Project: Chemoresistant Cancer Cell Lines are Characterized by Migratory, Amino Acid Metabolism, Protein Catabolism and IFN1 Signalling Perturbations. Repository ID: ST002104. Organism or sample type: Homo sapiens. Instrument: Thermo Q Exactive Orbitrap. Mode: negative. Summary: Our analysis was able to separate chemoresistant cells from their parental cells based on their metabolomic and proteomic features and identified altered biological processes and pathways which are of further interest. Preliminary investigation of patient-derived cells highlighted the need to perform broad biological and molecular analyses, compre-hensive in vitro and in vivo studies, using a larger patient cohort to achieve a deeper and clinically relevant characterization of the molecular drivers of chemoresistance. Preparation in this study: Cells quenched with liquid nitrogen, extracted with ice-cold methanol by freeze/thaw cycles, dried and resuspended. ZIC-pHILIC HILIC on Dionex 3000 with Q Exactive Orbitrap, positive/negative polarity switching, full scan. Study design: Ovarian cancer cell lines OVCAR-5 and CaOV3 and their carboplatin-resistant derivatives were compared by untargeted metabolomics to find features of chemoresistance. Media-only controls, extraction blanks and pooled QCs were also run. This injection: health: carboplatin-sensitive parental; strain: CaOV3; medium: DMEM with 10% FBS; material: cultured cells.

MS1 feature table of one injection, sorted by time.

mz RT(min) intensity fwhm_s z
468.6747 15.61 7.4e5 8 -
460.6921 15.61 6.2e5 11 -
336.8394 15.63 3.9e6 13 -
548.6401 15.63 1.7e6 15 -
89.0183 15.63 8.8e5 14 -
462.7009 15.63 8.8e5 10 -
459.6935 15.63 8.5e5 17 -
666.5532 15.63 7.8e5 13 -
487.6733 15.63 7.0e5 9 -
592.6279 15.63 6.9e5 8 -
488.6835 15.63 6.7e5 10 -
512.6725 15.63 5.7e5 6 -
634.6199 15.63 5.5e5 6 -
272.8421 15.64 3.2e6 15 -
492.6793 15.64 2.3e6 15 -
550.6371 15.64 1.7e6 16 -
542.6237 15.64 1.6e6 18 -
608.5964 15.64 1.5e6 12 -
552.6341 15.64 1.4e6 12 -
610.5925 15.64 9.0e5 16 -
463.6998 15.64 7.0e5 6 -
433.7215 15.64 6.8e5 8 -
648.5873 15.64 5.8e5 7 -
650.5817 15.64 5.8e5 8 -
554.6335 15.64 5.6e5 32 -
490.6820 15.66 2.0e6 17 -
532.6719 15.66 1.4e6 10 -
494.6761 15.66 1.0e6 12 -
598.6423 15.66 1.0e6 6 -
160.8418 15.66 8.2e5 10 -
588.6322 15.66 8.2e5 8 -
534.6702 15.66 8.1e5 8 -
355.0651 15.66 8.1e5 11 -
461.7019 15.66 7.7e5 6 -
656.6014 15.66 7.1e5 6 -
352.7823 15.66 6.6e5 9 -
521.6582 15.66 6.5e5 7 -
292.8270 15.66 6.3e5 6 -
453.7183 15.66 6.2e5 4 -
429.7153 15.66 5.8e5 9 -
396.8424 15.67 3.6e6 14 -
394.8466 15.67 3.1e6 17 -
234.8686 15.67 2.9e6 14 -
236.8655 15.67 2.9e6 15 -
270.8450 15.67 2.6e6 14 -
398.8397 15.67 2.0e6 12 -
338.8367 15.67 1.3e6 11 -
530.6736 15.67 1.2e6 8 -
472.7158 15.67 1.2e6 8 -
590.6299 15.67 1.1e6 7 -
294.8241 15.67 7.7e5 8 -
658.5995 15.67 5.7e5 5 -
314.8089 15.69 4.9e6 8 -
275.1244 15.69 3.6e6 8 1
254.8285 15.69 3.3e6 10 -
312.7870 15.69 2.1e6 29 -
538.6876 15.69 1.9e6 6 -
297.1063 15.69 1.3e6 10 -
478.7325 15.69 1.1e6 6 -
596.6460 15.69 1.1e6 6 -
238.8627 15.69 9.7e5 14 -
196.8699 15.69 7.9e5 15 -
145.0660 15.69 7.4e5 10 -
638.6346 15.69 6.5e5 6 -
199.8049 15.69 6.0e5 5 -
600.6387 15.69 5.5e5 6 -
318.8029 15.70 2.8e6 8 -
480.7279 15.70 1.9e6 6 -
226.9232 15.70 1.7e6 13 -
414.7572 15.70 1.6e6 6 -
540.6852 15.70 1.2e6 7 -
474.7134 15.70 1.2e6 7 -
580.6772 15.70 1.1e6 5 -
197.8076 15.70 1.1e6 9 -
586.6920 15.70 1.0e6 4 -
522.7187 15.70 9.9e5 5 -
416.7546 15.70 8.8e5 6 -
536.6907 15.70 8.7e5 6 -
412.7601 15.70 8.5e5 6 -
195.8105 15.70 7.9e5 10 -
320.8006 15.70 6.9e5 8 -
542.6837 15.70 6.6e5 6 -
357.8386 15.70 6.5e5 7 -
584.6960 15.70 6.0e5 5 -
120.9485 15.72 5.0e6 22 -
296.8428 15.72 3.9e6 6 -
422.7700 15.72 2.9e6 6 -
404.8038 15.72 2.5e6 6 -
364.8115 15.72 2.5e6 6 -
202.8860 15.72 2.4e6 8 -
468.7785 15.72 2.0e6 5 -
420.7732 15.72 2.0e6 6 1
424.7669 15.72 1.7e6 4 -
462.7626 15.72 1.7e6 6 -
115.0398 15.72 1.5e6 57 -
528.7345 15.72 1.5e6 5 -
239.9241 15.72 1.5e6 7 -
297.8827 15.72 1.3e6 6 -
241.9213 15.72 1.3e6 6 -
356.7986 15.72 1.2e6 6 -
